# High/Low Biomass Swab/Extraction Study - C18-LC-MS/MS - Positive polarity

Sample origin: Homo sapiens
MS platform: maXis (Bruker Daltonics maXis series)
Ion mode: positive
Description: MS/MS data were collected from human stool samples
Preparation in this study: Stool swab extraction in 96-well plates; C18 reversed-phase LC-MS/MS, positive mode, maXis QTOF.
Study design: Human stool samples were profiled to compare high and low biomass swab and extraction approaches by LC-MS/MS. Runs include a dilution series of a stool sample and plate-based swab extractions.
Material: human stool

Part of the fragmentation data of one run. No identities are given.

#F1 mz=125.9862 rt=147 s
# m/z,int
78.0958,41
84.9577,100
97.0004,39
100.0255,46
106.9662,33
109.0635,6
110.9779,32
111.9961,83
117.0382,12
125.9886,54

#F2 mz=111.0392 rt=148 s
# m/z,int
88.0260,100
88.0900,3
90.0037,11
96.0082,27
97.0303,76
98.0272,20
99.0100,35
99.8903,13
106.0183,6
106.0347,24

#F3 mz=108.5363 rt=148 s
# m/z,int
87.0055,100
88.0210,60
95.0076,58
97.9893,49
98.0135,64
100.0215,46

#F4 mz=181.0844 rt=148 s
# m/z,int
81.0379,79
97.0278,76
107.0896,76
109.9644,81
113.9614,100
121.0993,72
139.9679,82
154.9436,76
165.0904,78
175.9912,81

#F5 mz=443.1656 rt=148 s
# m/z,int
164.0753,23
172.1119,26
232.1009,22
233.0784,100
269.0587,22
298.0863,24
315.6624,24
323.0918,26
396.2552,25
429.1379,26

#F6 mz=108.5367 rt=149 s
# m/z,int
87.0029,67
97.0298,54
98.0154,64
100.0255,50
105.9262,59
106.0347,100

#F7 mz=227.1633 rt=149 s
# m/z,int
105.0329,56
128.9909,33
131.0813,42
139.1224,35
143.9977,32
149.0580,100
150.0677,33
167.9768,36
200.0091,35
216.0649,35

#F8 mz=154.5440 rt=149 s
# m/z,int
97.9898,42
100.9862,40
105.0334,100
107.0238,50
121.9739,43
128.9887,49
131.9774,40
134.9749,66
137.0548,42
140.0597,43

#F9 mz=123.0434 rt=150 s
# m/z,int
79.0210,100
81.0701,67
82.0181,90
104.0054,79
109.0345,86
123.0464,63

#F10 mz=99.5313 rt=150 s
# m/z,int
82.0163,47
88.0211,100
97.0064,52
97.0240,49

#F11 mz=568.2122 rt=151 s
# m/z,int
171.0001,19
254.1017,41
267.0407,22
337.1057,100
338.1113,31
338.9440,21
403.0600,20
469.7126,22
479.9455,29
518.9993,22

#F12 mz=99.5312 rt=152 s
# m/z,int
79.0157,52
88.0360,54
88.9543,39
97.0299,100

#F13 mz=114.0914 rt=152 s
# m/z,int
75.0238,9
80.0583,13
89.9151,19
90.9455,2
105.9570,6
114.0930,100

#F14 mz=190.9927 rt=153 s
# m/z,int
87.0593,29
98.0116,28
120.9813,27
130.0867,100
162.0089,32
166.9812,44
167.9486,35
167.9769,86
168.9794,36
179.0802,29

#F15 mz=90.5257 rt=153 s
# m/z,int
76.5138,15
78.5146,5
79.0185,19
79.5202,12
85.5209,17
87.0037,12
88.0226,100
88.5011,2
88.5273,26
90.5257,19

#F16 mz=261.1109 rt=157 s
# m/z,int
78.0238,12
179.0082,11
189.1306,12
199.1075,13
202.9836,13
203.0828,11
235.0269,11
238.0449,16
238.1615,12
261.1142,100

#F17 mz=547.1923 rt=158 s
# m/z,int
224.8317,10
233.0764,24
303.0740,13
316.1324,10
337.1064,100
337.1502,14
338.1019,23
339.1183,16
526.9909,12
527.5125,9

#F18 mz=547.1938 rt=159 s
# m/z,int
158.0801,10
202.9638,9
233.0766,37
311.1432,10
336.0450,9
337.1056,100
338.1076,30
437.0945,9
510.0023,9
526.9858,11

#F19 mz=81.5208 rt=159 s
# m/z,int
79.0180,100
79.7171,13
81.5201,29

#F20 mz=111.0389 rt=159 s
# m/z,int
79.0202,65
87.0043,88
88.0227,92
91.0289,50
94.9417,35
97.0288,100
99.0244,55
105.0115,55
106.0327,62
109.0469,50

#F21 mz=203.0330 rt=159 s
# m/z,int
84.9618,69
101.0602,56
130.0068,49
130.0862,98
143.9982,79
144.1026,52
162.0052,100
175.1035,61
180.0141,63
189.0267,56

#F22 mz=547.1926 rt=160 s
# m/z,int
160.9881,5
233.0813,10
284.0749,5
291.9906,5
337.1052,100
338.1079,16
339.1161,7
395.4879,6
463.0273,5
484.1269,5

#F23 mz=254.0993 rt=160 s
# m/z,int
163.0771,85
172.0964,77
184.0710,47
194.0787,55
195.1049,66
213.0972,50
224.0632,69
234.0800,56
239.1567,60
254.0988,100

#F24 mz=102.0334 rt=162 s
# m/z,int
78.9397,6
79.0179,74
79.0723,5
79.0846,5
84.9079,4
84.9573,7
85.9959,8
88.0224,100
97.0289,12
100.0344,10

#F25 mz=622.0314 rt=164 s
# m/z,int
246.9302,21
259.9504,18
323.2314,18
337.1053,20
338.1076,18
402.9722,20
407.0574,17
476.5671,20
496.4622,18
622.0262,100

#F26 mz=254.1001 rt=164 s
# m/z,int
87.0485,25
105.0327,24
152.9406,23
163.0835,48
170.8570,25
172.0974,35
172.1302,24
194.0802,39
245.0790,22
254.1030,100

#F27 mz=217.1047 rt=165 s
# m/z,int
101.1261,20
105.0337,51
133.9858,20
160.9877,20
166.9939,18
171.9920,19
197.0118,39
204.0470,22
210.9549,20
217.1055,100

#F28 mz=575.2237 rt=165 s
# m/z,int
160.9880,29
161.9911,32
240.1785,33
261.1099,72
338.1107,37
365.1353,100
366.1401,41
428.9855,29
432.9437,32
442.4730,38

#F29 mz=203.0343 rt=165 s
# m/z,int
98.9867,43
101.0621,41
105.0380,45
143.9968,60
160.9855,38
162.0051,100
179.0029,58
180.0212,42
184.0629,39
184.1439,62

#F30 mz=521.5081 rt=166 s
# m/z,int
210.1154,48
266.0149,53
321.1685,61
365.1389,55
423.8864,54
426.0956,54
451.8694,72
498.4952,100
508.5038,55
516.4838,52

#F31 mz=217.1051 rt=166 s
# m/z,int
105.0347,55
158.0785,30
164.0141,31
175.1167,30
177.1087,32
179.0004,48
183.1093,41
194.0206,30
195.0576,50
217.1049,100

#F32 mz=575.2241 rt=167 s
# m/z,int
229.0728,13
233.0751,17
260.1266,13
261.1100,27
337.1054,100
337.8844,13
365.1359,72
366.1383,21
385.0522,14
567.5141,13

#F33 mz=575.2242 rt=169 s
# m/z,int
261.1071,90
262.0123,26
268.1007,26
337.1057,100
338.1077,42
365.1355,77
365.2136,31
366.1352,81
435.4666,31
509.9933,26

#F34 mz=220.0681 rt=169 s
# m/z,int
97.9918,70
106.0388,74
132.9866,86
162.0085,68
163.0772,92
178.9311,66
178.9963,72
179.0960,87
197.0034,100
209.0591,96

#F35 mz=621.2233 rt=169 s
# m/z,int
146.9037,12
169.0416,14
220.0671,42
238.0796,27
239.0952,13
307.1122,100
307.1554,17
308.1131,32
374.9640,12
443.0671,12

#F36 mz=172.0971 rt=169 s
# m/z,int
81.0665,56
87.0406,47
89.9584,63
114.0909,63
132.0140,52
140.9953,64
143.9999,75
150.0131,100
155.1070,96
172.0934,84

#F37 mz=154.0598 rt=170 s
# m/z,int
101.0182,3
105.0328,4
121.0440,7
123.0390,3
127.0367,27
128.0383,6
141.0533,11
142.0574,3
151.0346,9
154.0601,100

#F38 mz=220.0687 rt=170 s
# m/z,int
105.0307,81
148.0143,50
159.0992,48
178.9551,50
182.9507,55
188.0549,48
192.0842,44
209.0879,50
216.0620,47
220.0724,100

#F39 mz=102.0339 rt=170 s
# m/z,int
79.0166,37
80.0334,8
83.0313,4
84.9584,4
85.0270,9
88.0227,100
91.0327,8
97.0299,26
99.0278,8
100.0295,8

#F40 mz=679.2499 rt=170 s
# m/z,int
163.9251,10
207.9710,10
215.0579,12
296.9719,11
337.1060,74
338.1026,16
339.1081,11
365.1378,100
366.1387,29
517.9398,11

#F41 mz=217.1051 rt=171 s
# m/z,int
105.0345,22
124.9896,21
156.9623,19
171.0260,18
176.1786,17
186.0970,18
191.0138,17
195.0522,19
198.9898,17
217.1049,100

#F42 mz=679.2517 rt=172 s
# m/z,int
317.8741,11
332.3234,11
333.8183,10
337.1028,45
365.1357,100
366.1387,18
366.1768,12
371.0398,13
389.0498,10
540.2974,11

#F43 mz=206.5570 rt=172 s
# m/z,int
105.0342,88
124.9874,76
133.0623,68
137.9500,77
143.9976,68
160.0787,76
171.1014,77
179.8152,92
189.1252,82
195.0524,100

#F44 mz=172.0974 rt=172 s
# m/z,int
83.0839,49
84.9573,32
135.0812,35
144.0405,35
145.0133,34
148.9834,35
150.0151,100
160.0862,32
170.0602,49
172.1006,96

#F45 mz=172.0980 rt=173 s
# m/z,int
81.9623,37
87.0458,44
109.1010,40
126.9533,34
143.0877,35
143.9986,47
150.0629,45
153.9455,37
155.1071,36
172.0946,100

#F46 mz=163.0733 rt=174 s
# m/z,int
84.9590,37
96.0530,35
105.0334,56
106.0347,38
118.9452,43
118.9712,39
139.9797,47
140.0620,41
143.9975,39
163.0705,100

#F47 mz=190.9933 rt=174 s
# m/z,int
87.0426,30
105.0359,29
105.9794,43
112.0845,36
130.0901,30
131.0908,37
148.1013,29
149.0586,29
149.9717,38
167.9755,100

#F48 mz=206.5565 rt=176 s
# m/z,int
101.9515,31
104.9056,38
105.0331,100
106.0408,37
144.0023,31
151.9758,36
195.0433,41
204.0443,34
204.0509,33
204.0593,44

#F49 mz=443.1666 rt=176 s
# m/z,int
180.9901,26
233.0784,100
311.0555,26
313.1981,29
327.1247,26
357.1442,29
359.2626,25
383.0768,25
401.0266,25
422.1443,27

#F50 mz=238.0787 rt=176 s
# m/z,int
95.0463,23
105.0356,20
109.1050,19
115.9973,17
127.0160,21
151.0410,20
163.0753,100
169.0504,19
234.0587,23
238.0798,37

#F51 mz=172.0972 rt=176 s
# m/z,int
87.0407,68
127.1123,74
132.0019,100
146.0422,83
148.0215,91
150.0166,99
155.1053,74
160.0560,68
166.1369,78
172.0942,92

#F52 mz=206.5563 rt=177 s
# m/z,int
105.0352,100
114.0570,46
130.0884,42
145.0349,51
163.0379,44
165.1134,61
185.9925,41
190.1190,41
195.0494,39
205.0511,41

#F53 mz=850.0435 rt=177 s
# m/z,int
186.1105,55
357.0579,41
469.4453,41
478.9744,54
737.4496,41
740.6060,48
747.2000,55
807.9933,100
821.0580,49
850.0436,63

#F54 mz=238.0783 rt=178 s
# m/z,int
110.0312,77
121.0666,52
133.0840,59
160.0661,80
163.0738,100
174.0606,56
182.9130,56
193.1216,67
209.0677,67
216.1146,54

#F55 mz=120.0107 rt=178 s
# m/z,int
84.9610,48
96.9926,41
97.0279,100
97.9938,88
100.0295,43
101.9837,18
101.9997,23
102.0138,44
112.9745,52
120.0118,68

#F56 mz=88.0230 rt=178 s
# m/z,int
86.0069,88
88.0210,100

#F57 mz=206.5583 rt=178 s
# m/z,int
84.9621,60
105.0315,100
115.9716,55
147.9900,86
159.0841,64
161.0032,56
172.9606,59
190.1299,56
195.0465,68
204.0331,61

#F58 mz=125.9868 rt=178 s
# m/z,int
84.0818,19
84.9578,100
102.9718,37
103.0929,10
107.0876,47
125.9842,42

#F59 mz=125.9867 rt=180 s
# m/z,int
84.0635,45
84.9588,100
97.9898,49
98.0686,8
108.9577,38
110.9737,50
111.9961,46
115.0336,43
123.9603,62
125.9851,22

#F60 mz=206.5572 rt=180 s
# m/z,int
80.9449,55
105.0351,100
122.1013,55
125.9876,74
149.0610,56
165.0342,79
179.0015,46
189.0404,49
195.0540,63
197.0174,71

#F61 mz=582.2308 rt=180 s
# m/z,int
186.1118,20
251.1563,20
267.1530,33
337.1019,100
514.1819,21
519.0217,22
524.3756,24
541.5458,21
563.0141,24
580.0773,24

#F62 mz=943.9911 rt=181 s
# m/z,int
309.0602,36
366.1352,29
432.1666,37
450.2694,37
459.1980,40
500.2348,32
517.1440,29
712.1439,33
755.5986,33
943.9960,100

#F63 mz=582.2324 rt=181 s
# m/z,int
105.0340,68
267.1772,47
268.1128,90
270.0708,47
337.1033,100
338.1121,56
374.8218,60
432.8323,50
558.3303,53
565.9904,47

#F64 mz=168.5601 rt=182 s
# m/z,int
84.9584,71
105.0360,100
106.0389,71
111.0136,75
137.9921,65
144.9966,65
150.0531,75
151.9686,83
156.0495,92
166.0524,83

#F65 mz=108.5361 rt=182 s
# m/z,int
79.0193,100
87.0074,72
88.0229,75
96.0122,75
97.0295,88
97.9860,72
98.9171,62
99.1328,66
102.0560,72
106.0287,66

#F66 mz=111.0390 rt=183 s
# m/z,int
77.9975,45
79.0195,47
88.0212,100
88.0472,41
97.0260,34
99.0111,75
100.0117,37
100.0296,41
106.0328,45
109.0242,30

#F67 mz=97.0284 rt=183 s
# m/z,int
86.0070,100
87.0000,24
87.0445,14
88.0248,59

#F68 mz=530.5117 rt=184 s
# m/z,int
216.0855,98
247.9279,97
291.1693,84
358.1785,91
362.0835,88
411.4536,94
457.0278,86
489.4129,83
510.0925,100
520.0217,98

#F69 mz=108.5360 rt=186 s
# m/z,int
86.0089,42
97.0179,56
97.0309,100
99.0101,34
101.0263,42
103.0809,19

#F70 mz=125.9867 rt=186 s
# m/z,int
76.9632,29
84.9593,100
98.9982,41
102.9720,26
104.9098,32
109.1031,44
125.9897,38

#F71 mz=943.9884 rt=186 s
# m/z,int
266.9531,43
321.0441,41
417.3018,65
452.7705,42
456.7092,43
519.7969,42
574.6509,41
699.6936,50
736.0038,43
943.9915,100

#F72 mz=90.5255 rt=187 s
# m/z,int
79.0188,96
79.1607,16
79.6302,19
87.5200,44
88.0225,100
88.5259,15
90.5251,43

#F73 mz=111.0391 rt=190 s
# m/z,int
88.0235,100
97.0286,27
99.0113,54
108.0361,29

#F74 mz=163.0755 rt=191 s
# m/z,int
105.0341,100
116.9673,33
121.9719,30
128.0511,29
138.9912,36
139.9827,65
142.0645,30
143.9929,35
161.0537,38
163.0794,90

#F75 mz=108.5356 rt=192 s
# m/z,int
87.0037,69
97.9919,59
98.0144,100

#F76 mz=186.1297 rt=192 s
# m/z,int
105.0319,39
142.9865,49
143.9972,100
145.1037,67
146.0303,41
162.0080,65
163.1175,97
163.9862,41
181.1240,57
186.1296,61

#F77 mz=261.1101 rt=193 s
# m/z,int
155.1071,16
159.9907,12
162.0139,24
193.0001,11
207.1461,10
227.1571,11
242.0649,12
245.1152,11
259.1048,13
261.1135,100

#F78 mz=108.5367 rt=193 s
# m/z,int
87.0000,84
88.0229,69
90.9455,74
97.0259,56
97.9938,100
106.0163,73
106.0368,60

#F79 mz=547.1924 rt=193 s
# m/z,int
233.0788,18
270.0487,20
336.1946,11
337.1038,100
338.1054,16
423.6942,10
463.9520,10
466.1300,10
519.0149,18
527.0341,12

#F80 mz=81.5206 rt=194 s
# m/z,int
82.0109,100

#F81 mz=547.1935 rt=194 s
# m/z,int
233.0782,25
233.1108,10
254.1048,8
337.1050,100
338.1042,37
339.1138,13
449.1479,7
490.2357,9
491.2531,7
497.7434,7

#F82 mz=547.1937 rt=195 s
# m/z,int
114.1207,8
196.8640,8
233.0796,20
248.9870,7
276.8036,7
337.1043,100
338.1087,40
401.2776,9
509.9889,8
526.9992,8

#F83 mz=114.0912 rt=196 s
# m/z,int
113.0337,14
113.0570,17
113.0929,22
113.9626,14
114.0918,100

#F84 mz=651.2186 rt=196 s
# m/z,int
293.8928,8
315.9769,6
337.1036,100
338.1064,23
339.1271,6
365.8268,13
394.0499,6
458.1459,7
474.1956,7
500.0566,6

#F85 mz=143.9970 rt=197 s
# m/z,int
84.9592,97
102.9719,54
104.0045,46
105.0359,48
121.9675,38
122.0200,81
122.0463,49
125.9828,40
133.9789,44
143.9984,100

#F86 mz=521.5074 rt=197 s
# m/z,int
197.1402,46
233.0754,47
309.2103,73
429.0760,42
442.9792,61
453.9511,55
498.5003,43
499.0038,45
507.4939,100
507.9927,72

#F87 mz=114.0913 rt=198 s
# m/z,int
85.0673,14
87.0889,8
96.0803,14
102.9537,13
104.0135,14
104.0338,25
110.9737,13
114.0930,100

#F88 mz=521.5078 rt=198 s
# m/z,int
275.0630,39
294.0462,42
311.2484,38
332.0732,37
337.1106,100
363.9620,38
409.9020,38
426.2309,39
498.5164,35
507.4936,73

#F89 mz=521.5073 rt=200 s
# m/z,int
144.1025,27
163.0785,33
283.0270,32
337.1041,100
349.0002,30
401.1142,28
422.1403,28
458.1034,32
498.4883,93
507.4947,38

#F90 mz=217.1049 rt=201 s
# m/z,int
105.0365,26
106.0368,39
107.0403,28
133.9743,24
155.1071,23
158.0802,21
185.9343,28
195.0474,46
199.0908,22
217.1052,100

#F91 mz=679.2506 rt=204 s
# m/z,int
178.0282,14
337.1064,65
337.9710,14
338.1079,19
365.1372,100
366.1388,34
367.1555,13
412.0426,18
473.0278,16
587.6296,15

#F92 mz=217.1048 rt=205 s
# m/z,int
105.0313,100
160.9940,28
161.9938,27
178.9978,29
197.0083,29
204.0588,30
207.0576,30
209.0938,32
212.9523,30
217.1051,50

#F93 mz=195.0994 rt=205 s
# m/z,int
89.0631,42
109.0272,39
131.0199,39
136.0698,45
171.9687,34
172.9765,50
176.9951,35
183.0611,46
191.0771,48
195.0955,100

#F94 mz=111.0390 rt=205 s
# m/z,int
79.0175,53
79.0493,5
79.0617,8
87.0025,40
88.0222,100
96.0239,29
97.0296,51
99.0112,25
100.0315,27
102.0219,20

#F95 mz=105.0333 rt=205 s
# m/z,int
86.9945,63
99.0220,50
105.0318,100

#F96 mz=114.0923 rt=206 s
# m/z,int
111.9919,10
114.0908,100

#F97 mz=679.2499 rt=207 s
# m/z,int
141.0922,16
337.1050,91
365.1349,100
366.1404,23
460.4684,19
467.0276,19
496.0857,17
506.2827,17
589.0667,17
591.7865,17

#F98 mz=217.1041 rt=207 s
# m/z,int
105.0376,33
114.0910,33
130.9994,33
160.9892,53
167.9949,33
175.8595,45
195.0501,38
197.0181,33
204.0587,33
217.1068,100

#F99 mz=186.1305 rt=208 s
# m/z,int
99.0595,37
100.0534,37
122.0156,59
143.9952,65
160.0661,48
162.0085,90
163.1150,100
167.0171,41
180.0232,41
182.1287,50

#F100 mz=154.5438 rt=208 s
# m/z,int
85.9480,38
95.0823,54
98.0568,38
105.0326,100
109.0961,51
113.9763,47
123.0368,42
137.9757,42
143.0306,65
145.0109,44

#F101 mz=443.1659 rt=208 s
# m/z,int
216.1205,21
233.0813,100
234.0818,39
263.1270,26
313.1982,30
324.0217,22
329.9645,27
351.0126,23
355.9055,27
396.9760,24

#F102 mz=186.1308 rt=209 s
# m/z,int
143.9945,32
145.1055,27
149.0975,20
158.0126,20
162.0084,28
163.1142,100
180.0285,19
181.1251,26
183.1204,18
186.1309,47

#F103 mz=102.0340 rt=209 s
# m/z,int
79.0179,100
88.0223,78
88.0453,2
89.8717,4
91.0213,3
92.9472,5
95.0909,2
96.1310,5
97.0269,11
100.0367,14

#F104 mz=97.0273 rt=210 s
# m/z,int
86.0033,58
86.0264,75
97.0275,100

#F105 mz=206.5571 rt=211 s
# m/z,int
105.0351,93
144.0033,73
162.0164,59
170.9583,68
176.9394,59
181.0703,53
182.9775,69
184.0332,71
194.1202,65
197.0174,100

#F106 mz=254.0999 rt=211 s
# m/z,int
84.9591,46
153.9750,42
163.0750,47
172.0967,99
194.0780,39
195.0033,47
201.1269,39
207.9021,48
219.2061,47
254.0971,100

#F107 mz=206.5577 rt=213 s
# m/z,int
84.9610,54
105.0388,79
109.0698,59
118.0859,50
143.9976,49
158.0526,59
185.0867,60
194.0981,50
195.0688,46
204.0530,100

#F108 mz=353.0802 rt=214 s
# m/z,int
93.0738,50
178.9993,100
181.0517,50
189.1115,52
257.9029,50
270.0543,49
292.1826,62
313.0610,99
313.0892,50
333.1938,58

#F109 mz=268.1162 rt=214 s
# m/z,int
86.9740,53
107.0506,35
163.0303,40
172.0937,34
205.0312,40
210.0405,35
214.9821,38
219.0708,35
236.1500,39
268.1181,100

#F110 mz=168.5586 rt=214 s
# m/z,int
93.0680,89
97.9938,81
105.0321,72
113.0570,65
126.9914,92
129.9932,74
144.9655,60
151.0386,100
152.8055,54
154.0442,60

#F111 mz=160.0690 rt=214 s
# m/z,int
84.0854,39
97.9938,50
107.0839,59
108.0134,53
113.9614,42
126.0476,61
136.0048,66
141.0851,100
141.9792,57
142.0289,40

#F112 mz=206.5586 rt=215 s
# m/z,int
84.9610,37
105.0352,100
127.0048,38
143.9945,58
146.9929,35
170.0238,42
173.1202,35
179.0055,37
195.0509,49
204.0354,41

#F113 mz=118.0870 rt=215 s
# m/z,int
99.9480,30
106.0368,41
118.0871,100

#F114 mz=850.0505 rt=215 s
# m/z,int
272.0510,46
348.1132,46
363.9243,49
366.4280,50
646.6289,47
680.7538,49
736.1112,48
766.8433,49
807.9933,61
850.0481,100

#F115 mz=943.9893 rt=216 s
# m/z,int
445.8210,67
506.4615,61
520.5402,81
528.1156,100
600.9821,64
636.0656,73
644.3155,70
699.9772,76
747.9556,66
943.9937,89

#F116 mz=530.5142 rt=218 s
# m/z,int
120.0841,60
187.0093,59
205.1051,68
261.1120,65
313.3389,78
325.1105,59
387.1148,55
482.9683,62
516.5424,60
519.0032,100

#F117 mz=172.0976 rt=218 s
# m/z,int
88.0154,77
111.0806,77
112.0760,64
122.0200,83
134.9841,67
137.0245,81
150.0145,100
159.0439,69
167.9948,65
172.0999,92

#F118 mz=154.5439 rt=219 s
# m/z,int
91.0516,36
105.0359,69
110.1041,37
113.9614,47
116.9865,46
128.0172,33
137.0919,50
143.0376,100
143.0780,37
145.0180,40
